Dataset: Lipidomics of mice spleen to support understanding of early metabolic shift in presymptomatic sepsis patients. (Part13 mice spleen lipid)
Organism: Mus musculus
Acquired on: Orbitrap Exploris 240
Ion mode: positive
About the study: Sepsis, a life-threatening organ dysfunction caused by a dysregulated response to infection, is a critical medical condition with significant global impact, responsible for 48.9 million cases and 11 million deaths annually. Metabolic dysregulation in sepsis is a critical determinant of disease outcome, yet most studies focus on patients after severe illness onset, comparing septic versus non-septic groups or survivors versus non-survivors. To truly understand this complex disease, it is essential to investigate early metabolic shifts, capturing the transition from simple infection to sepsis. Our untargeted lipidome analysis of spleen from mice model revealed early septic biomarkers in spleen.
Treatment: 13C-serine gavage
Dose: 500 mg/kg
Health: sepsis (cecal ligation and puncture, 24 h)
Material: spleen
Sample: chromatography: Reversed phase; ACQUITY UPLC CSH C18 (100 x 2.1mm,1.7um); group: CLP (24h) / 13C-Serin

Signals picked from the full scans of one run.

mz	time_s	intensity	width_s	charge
892.258	389	8.0e5	7	-
803.161	389	3.7e5	5	-
871.569	391	7.6e5	10	1
893.258	391	7.0e5	6	1
670.239	391	5.1e5	8	-
779.232	391	5.8e5	22	-
594.158	391	4.6e5	6	-
671.242	391	4.1e5	10	1
729.230	393	3.3e6	5	-
711.166	393	1.6e6	8	1
684.203	393	5.5e5	8	-
440.358	393	2.8e5	12	-
596.221	393	2.8e5	11	-
716.229	393	1.8e6	8	1
612.164	393	1.1e6	6	1
769.140	393	1.0e6	7	1
703.150	393	9.9e5	6	1
593.158	393	7.6e5	6	-
727.234	393	5.5e5	8	-
746.221	393	4.0e5	5	1
523.098	393	3.8e5	8	-
888.595	393	3.3e5	10	-
554.176	393	2.8e5	26	-
751.178	393	2.7e5	4	1
651.146	394	3.7e6	7	1
579.106	394	3.3e6	7	1
726.141	394	2.9e6	7	1
475.003	394	1.3e6	7	1
203.086	394	1.0e6	6	-
791.121	394	4.4e5	6	-
418.995	394	3.5e5	5	-
804.487	394	2.8e5	8	-
710.168	395	3.1e6	8	-
655.195	395	1.6e6	6	1
703.111	395	4.6e5	5	-
835.595	395	3.8e5	12	-
845.119	395	3.3e5	8	-
359.028	395	3.1e5	6	-
524.098	395	2.9e5	5	-
376.396	395	5.8e5	3	-
